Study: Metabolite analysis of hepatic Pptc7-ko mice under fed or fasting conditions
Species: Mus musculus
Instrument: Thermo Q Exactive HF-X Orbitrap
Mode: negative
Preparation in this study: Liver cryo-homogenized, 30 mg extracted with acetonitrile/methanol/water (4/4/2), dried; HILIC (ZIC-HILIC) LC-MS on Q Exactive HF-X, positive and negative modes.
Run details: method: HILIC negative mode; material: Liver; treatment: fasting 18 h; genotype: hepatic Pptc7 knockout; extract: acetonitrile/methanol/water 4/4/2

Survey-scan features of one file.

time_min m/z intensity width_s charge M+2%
11.34 195.9051 3.9e6 4 - -
11.34 406.0014 3.2e6 4 - -
11.34 464.0977 2.5e6 2 - -
11.34 351.0151 2.2e6 4 - -
11.34 211.0007 2.0e6 4 - -
11.34 480.9718 1.7e6 3 - -
11.34 409.1097 1.4e6 3 - -
11.34 91.0291 1.1e6 17 - -
11.34 132.9139 1.1e6 6 - -
11.34 346.6066 9.5e5 3 - -
11.34 288.9783 9.3e5 4 - -
11.34 133.1113 7.5e5 11 - -
11.34 444.0671 7.1e5 2 - -
11.34 395.9991 7.0e5 3 - -
11.34 328.9375 6.3e5 2 - -
11.34 117.9276 6.1e5 16 - -
11.34 311.0145 6.0e5 3 - -
11.34 138.9792 5.6e5 4 - -
11.34 213.8450 5.6e5 4 - -
11.34 314.9650 5.6e5 3 - -
11.35 116.9275 5.0e6 15 - -
11.35 384.9661 4.4e6 3 1 -
11.35 272.8829 3.6e6 12 - -
11.35 388.0135 2.6e6 3 1 -
11.35 501.1311 1.9e6 3 1 -
11.35 462.9441 9.8e5 2 - -
11.35 335.9022 8.0e5 17 - -
11.35 480.9535 7.9e5 2 - -
11.35 217.0825 7.5e5 4 - -
11.35 273.8827 7.2e5 14 - -
11.35 626.0513 7.0e5 3 - -
11.35 140.0108 6.9e5 4 - -
11.35 324.9450 6.6e5 5 - -
11.35 262.9528 6.2e5 3 - -
11.35 132.9850 5.9e5 5 - -
11.35 428.9923 5.7e5 3 - -
11.36 465.9906 2.3e6 4 1 -
11.36 130.9563 1.1e6 16 - -
11.36 296.0513 8.8e5 4 - -
11.38 168.0770 6.4e5 5 - -
11.38 156.9432 5.5e5 20 - -
11.39 304.0605 1.3e6 4 - -
11.39 326.0736 1.2e6 3 2 -
11.39 653.1552 7.8e5 4 1 -
11.39 307.1144 6.5e5 4 - -
11.40 391.9080 3.3e6 4 - -
11.40 146.9650 3.2e6 6 - -
11.40 314.9298 2.3e6 11 - -
11.40 236.9526 2.1e6 12 1 -
11.40 237.9499 1.7e6 12 - -
11.40 315.9267 1.4e6 11 - -
11.40 76.9689 7.1e5 12 - -
11.40 295.9200 7.1e5 6 - -
11.40 662.1569 6.4e5 5 1 -
11.40 254.0150 6.3e5 12 - -
11.40 350.8601 6.0e5 15 - -
11.40 469.8850 5.8e5 3 1 -
11.40 123.9010 5.5e5 16 - -
11.41 116.0244 1.3e6 21 1 -
11.42 330.5746 5.5e5 4 2 -
11.43 220.0643 3.5e6 4 1 5
11.43 101.0597 1.4e6 4 - -
11.43 159.0653 8.0e5 5 - -
11.43 135.9700 8.0e5 29 - -
11.43 332.1712 6.7e5 5 - -
11.43 167.0317 6.5e5 5 - -
11.43 351.1404 6.1e5 5 - -
11.44 217.0024 5.4e6 17 1 -
11.44 201.0248 2.6e6 10 - -
11.44 527.9705 1.7e6 6 - -
11.44 134.8936 1.5e6 15 - -
11.44 462.1101 1.1e6 5 1 -
11.44 426.1615 8.5e5 5 1 -
11.44 256.9189 8.2e5 14 - -
11.44 83.0491 7.9e5 5 - -
11.44 158.9381 6.9e5 24 - -
11.44 231.0270 6.0e5 8 - -
11.44 252.4904 2.5e6 3 - -
11.44 192.0223 1.6e6 5 1 -
11.44 175.0239 1.0e6 13 - -
11.44 293.4857 8.5e5 5 2 -
11.44 184.9848 5.7e5 3 - -
11.45 88.0393 2.3e6 22 - -
11.45 229.0461 1.4e6 5 1 -
11.45 113.0345 5.7e5 5 - -
11.46 247.0567 3.9e6 5 1 -
11.48 243.0271 7.7e5 4 - -
11.48 95.9791 7.2e5 18 - -
11.48 217.0824 5.5e5 5 - -
11.49 156.9975 3.6e6 41 - -
11.49 336.8983 3.2e6 16 1 -
11.49 467.0344 2.0e6 3 1 -
11.49 336.9994 1.9e6 3 - -
11.49 154.8758 1.5e6 14 - -
11.49 96.9590 1.2e6 5 - -
11.49 209.9335 1.1e6 13 - -
11.49 396.8646 1.0e6 9 1 19
11.49 263.4754 9.5e5 7 - -
11.49 474.8421 9.1e5 6 1 -
11.49 155.1241 9.1e5 12 - -
